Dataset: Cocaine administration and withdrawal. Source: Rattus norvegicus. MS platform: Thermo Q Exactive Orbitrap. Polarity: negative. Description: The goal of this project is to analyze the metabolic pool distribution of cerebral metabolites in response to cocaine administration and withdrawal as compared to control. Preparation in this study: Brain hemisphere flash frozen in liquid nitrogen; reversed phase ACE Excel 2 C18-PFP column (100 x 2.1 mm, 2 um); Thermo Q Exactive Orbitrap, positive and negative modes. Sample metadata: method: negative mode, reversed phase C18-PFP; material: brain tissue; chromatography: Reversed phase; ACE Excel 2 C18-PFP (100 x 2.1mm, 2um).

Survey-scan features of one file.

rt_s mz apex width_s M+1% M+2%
323 639.1 1.0e5 2 - -
323 324.5 9.2e4 3 - -
323 636.0 5.9e4 3 - -
323 838.9 4.9e4 2 - -
323 674.7 4.5e4 5 - -
323 701.6 4.3e4 2 - -
323 684.6 3.8e4 2 - -
323 517.5 3.8e4 6 31 -
323 638.4 9.4e4 2 - -
323 878.2 7.3e4 5 - -
323 725.1 6.1e4 2 - -
323 648.9 5.3e4 2 - -
323 612.0 4.8e4 3 - -
324 857.6 3.4e5 5 - -
324 546.9 2.8e5 1 31 -
324 291.2 1.1e5 2 18 21
324 267.3 5.0e6 1 19 2
324 608.6 1.2e5 2 - -
324 846.2 1.1e5 7 44 -
324 818.2 8.6e4 4 51 -
324 621.4 8.5e4 1 44 -
324 609.7 7.7e4 2 - -
324 593.1 6.1e4 1 - -
325 329.3 1.2e7 2 25 -
325 221.2 1.4e5 1 - -
325 659.4 1.0e5 2 - -
325 660.5 7.5e4 5 - -
325 381.3 5.6e4 5 30 -
325 351.3 2.5e5 3 - -
325 286.4 8.8e4 2 - -
325 346.4 6.8e4 3 - -
325 544.3 4.0e4 2 - -
326 305.3 8.8e6 2 23 2
326 522.2 8.9e5 2 23 6
326 858.7 1.4e5 4 - -
326 899.2 6.6e4 3 - -
326 534.5 5.8e4 3 - -
326 255.3 7.1e7 2 18 2
326 510.9 7.2e6 2 28 6
326 510.0 1.3e6 2 - -
326 560.8 4.9e5 2 - -
326 597.3 3.5e5 2 23 14
326 533.5 7.1e4 2 - -
326 610.6 6.3e4 1 - -
326 600.9 5.6e4 2 - -
326 684.2 5.5e4 2 - -
326 873.8 4.3e4 3 - -
326 717.6 4.1e4 2 - -
326 832.1 4.1e4 3 - -
326 300.9 1.8e5 2 - -
326 559.4 9.9e4 1 - -
326 806.2 7.3e4 2 - -
326 701.5 6.4e4 2 - -
326 635.3 4.1e4 3 - -
327 536.7 3.2e5 2 - -
327 293.3 1.3e5 2 - -
327 473.3 1.5e6 2 33 8
327 927.8 6.3e4 4 - -
328 267.3 2.2e5 2 - -
328 498.3 2.0e5 2 12 -
328 586.8 1.6e5 2 - -
328 877.7 1.3e5 5 - -
328 347.2 5.4e4 2 - -
328 627.2 5.1e4 2 - -
328 393.3 5.0e4 2 - -
328 365.1 4.2e4 2 - -
328 535.5 3.8e4 3 - -
328 281.3 9.2e7 2 20 3
328 562.9 1.5e7 2 31 7
328 562.1 2.4e6 3 - -
328 326.9 2.2e5 2 31 -
328 585.5 1.5e5 2 - -
328 818.3 8.8e4 4 - -
328 379.0 7.0e4 2 - -
328 313.5 4.9e4 4 - -
328 659.6 4.5e4 2 - -
328 671.2 4.5e4 2 - -
328 199.2 4.1e4 2 - -
328 439.3 4.1e4 3 - -
328 831.6 2.4e5 5 41 -
328 613.1 1.2e5 3 - -
328 614.2 8.2e4 3 24 15
328 301.3 6.1e4 2 - -
328 314.2 5.3e4 2 - -
328 335.3 4.4e4 2 - -
329 640.4 3.4e5 2 26 -
329 714.6 7.7e4 3 - -
329 865.4 4.8e4 3 - -
329 427.2 4.7e4 2 - -
329 728.1 4.6e4 2 - -
329 395.1 4.0e4 3 - -
329 269.3 3.5e6 3 19 2
329 331.3 2.5e6 2 23 4
329 550.4 1.4e5 2 - -
329 551.9 1.1e5 2 - -
330 248.2 2.1e5 2 17 -
330 844.2 7.4e5 8 - -
330 205.2 8.4e5 2 16 2
330 833.5 2.3e5 5 49 16
330 843.5 7.2e4 6 - -
331 858.1 4.1e5 10 51 18
331 450.3 2.0e5 2 26 -
331 319.3 8.6e4 2 - -
331 714.5 7.2e4 11 - -
331 882.1 5.0e4 8 - -
331 820.3 4.0e4 12 64 -
331 307.3 8.4e5 2 22 2
331 850.0 5.6e4 2 - -
332 845.2 3.1e5 11 - -
332 476.3 7.1e4 2 42 -
332 357.3 9.2e4 2 32 -
332 645.6 1.4e5 5 42 -
332 508.5 1.0e5 8 - -
332 869.2 5.4e4 6 - -
333 927.9 9.6e4 4 - -
333 295.3 5.8e5 2 23 4
333 500.3 1.6e5 2 35 -
334 476.3 5.1e5 2 25 5
334 883.0 4.5e4 5 - -
334 850.3 4.2e4 3 - -
335 318.5 2.2e7 2 18 2
335 317.6 5.4e6 2 - -
335 316.7 7.7e5 2 - -
335 637.5 7.3e5 2 33 8
335 364.3 1.1e5 2 33 -
335 351.2 6.8e4 2 - -
335 851.3 4.2e4 6 52 -
335 867.7 5.1e4 5 - -
335 363.3 4.0e4 2 - -
336 602.1 2.3e5 2 37 8
336 616.0 1.0e5 2 44 14
336 601.2 8.3e4 3 - -
336 534.5 4.3e4 13 - -
336 283.3 2.1e7 2 17 2
336 566.9 8.4e5 2 - -
336 635.5 1.1e5 4 - -
336 329.0 5.0e4 2 - -
336 715.5 4.0e4 2 - -
336 628.8 4.0e4 2 - -
337 688.5 9.8e4 7 36 -
337 565.9 9.5e4 2 - -
337 806.2 5.3e4 9 - -
339 883.5 6.6e4 6 46 -
339 774.5 5.9e4 10 53 -
339 309.3 7.7e5 2 23 5
339 359.3 3.8e4 4 - -
339 478.3 2.1e5 2 18 7
339 855.5 7.0e4 5 72 -
339 363.2 4.7e4 2 27 -
340 796.2 6.5e4 6 - -
340 554.1 5.9e4 2 40 9
340 567.9 5.4e4 3 49 -
341 297.4 9.4e4 3 21 -
341 568.1 5.7e4 3 46 -
341 452.3 5.4e4 2 28 -
343 299.3 4.8e4 3 - -
344 478.3 9.5e5 2 27 5
344 297.4 1.1e5 2 - -
344 561.7 5.3e4 3 36 -
344 957.0 4.5e4 3 55 22
344 617.9 6.6e4 3 39 -
344 604.1 6.5e4 2 31 14
345 859.5 1.4e5 8 52 -
346 535.6 4.0e4 5 - -
346 685.7 4.0e4 6 50 -
346 580.1 9.0e4 2 38 -
346 594.0 7.8e4 2 38 -
346 406.6 5.8e4 3 - -
347 389.2 3.8e5 2 26 7
347 283.3 2.8e5 3 19 -
347 301.2 1.6e5 3 25 -
347 459.4 6.9e4 4 42 14
347 315.3 5.5e4 3 - -
347 407.0 5.5e4 2 25 -
347 375.2 3.9e4 3 26 -
348 674.7 5.6e4 15 - -
348 345.3 3.8e5 37 - -
348 445.4 2.4e5 17 - -
348 403.4 5.2e4 16 - -
349 350.9 1.2e5 3 - -
349 517.5 4.5e4 15 - -
349 927.2 3.8e4 7 - -
349 277.2 4.2e5 2 18 -
349 365.2 1.3e5 2 28 -
349 259.2 9.4e4 2 27 6
349 394.6 7.6e4 3 34 -
350 649.7 7.2e4 15 33 -
350 717.6 6.0e4 14 57 -
350 857.9 1.1e5 4 48 -
350 760.6 5.3e4 12 - -
350 876.6 5.1e4 9 - -
350 560.6 4.1e4 14 - -
351 346.4 1.1e5 38 - -
351 902.6 3.8e4 7 66 -
351 648.7 1.4e5 16 - -
351 631.5 9.6e4 5 41 21
351 634.8 5.9e4 11 - -
351 559.5 7.4e4 14 - -
351 282.4 5.9e4 13 - -
352 356.9 5.2e4 4 23 -
352 311.3 6.9e5 2 23 3
352 400.9 6.3e4 2 38 -
352 873.6 6.3e4 15 - -
353 446.5 9.3e4 16 - -
353 891.3 8.5e4 9 - -
353 447.5 4.8e4 13 - -
353 253.2 3.4e5 2 15 -
353 327.0 7.2e4 2 15 -
353 874.6 5.8e4 14 65 -
353 370.8 5.7e4 3 25 -
354 759.6 7.7e4 14 - -
354 857.5 7.1e4 10 - -
355 927.3 3.9e4 2 - -
355 337.4 3.9e4 2 32 -
356 415.2 7.4e4 2 26 -
356 928.1 4.3e4 5 - -
356 480.3 4.8e5 3 36 9
357 661.7 4.7e4 17 - -
357 367.4 5.8e4 5 - -
358 965.3 1.1e5 3 37 -
358 420.7 8.6e4 2 26 -
358 409.1 6.3e4 3 - -
358 976.2 3.9e4 4 36 -
358 391.2 3.2e5 3 26 7
358 303.3 2.9e5 3 25 6
358 285.3 2.6e5 2 20 3
358 377.1 1.1e5 3 17 -
358 317.3 4.6e4 3 24 -
358 877.6 4.5e4 9 - -
358 395.5 9.2e4 6 - -
359 927.7 4.8e4 4 - -
359 376.5 4.1e4 4 - -
359 659.6 5.8e4 13 - -
359 355.2 5.1e4 3 24 11
359 876.7 4.8e4 5 - -
360 596.0 1.5e5 2 22 7
360 582.1 1.3e5 2 31 12
360 979.8 6.5e4 5 - -
360 396.7 1.6e5 2 18 12
361 279.3 6.7e5 3 19 -
361 352.9 1.6e5 2 21 -
361 979.1 1.1e5 5 42 11
361 876.6 4.7e4 9 - -
362 782.1 8.5e4 4 36 10
362 807.5 1.3e5 4 41 -
364 714.5 8.1e4 8 - -
364 417.3 7.8e4 2 21 -
364 867.7 4.3e4 4 - -
366 715.5 5.4e4 9 - -
367 929.1 3.9e4 3 - -
368 409.4 1.5e5 4 33 9
368 810.0 5.6e4 3 - -
368 882.1 5.4e4 14 - -
369 660.8 8.7e4 23 - -
369 561.6 5.7e4 6 41 16
370 840.0 1.2e5 10 - -
370 925.2 9.5e4 4 48 -
370 810.6 4.9e4 5 - -
370 843.6 1.5e5 9 - -
370 687.6 1.5e5 9 42 19
370 860.1 5.6e4 8 - -
371 698.5 4.4e4 7 - -
371 841.1 5.8e4 10 44 -
372 826.2 2.1e5 9 55 25
372 864.4 4.2e4 2 - -
373 844.2 7.3e5 9 - -
373 858.1 3.6e5 10 50 -
373 750.5 1.1e5 8 47 -
373 821.6 8.9e4 5 42 -
373 833.6 7.2e4 4 58 26
373 825.5 4.8e4 5 - -
374 868.2 1.1e5 9 44 -
374 927.8 9.8e4 11 73 -
374 845.2 3.6e5 9 32 -
374 857.4 1.1e5 3 - -
375 950.0 7.1e4 2 47 -
375 927.0 4.6e4 2 - -
375 909.7 4.1e4 3 41 25
375 949.5 3.7e4 3 - -
376 400.9 4.5e4 4 5 5
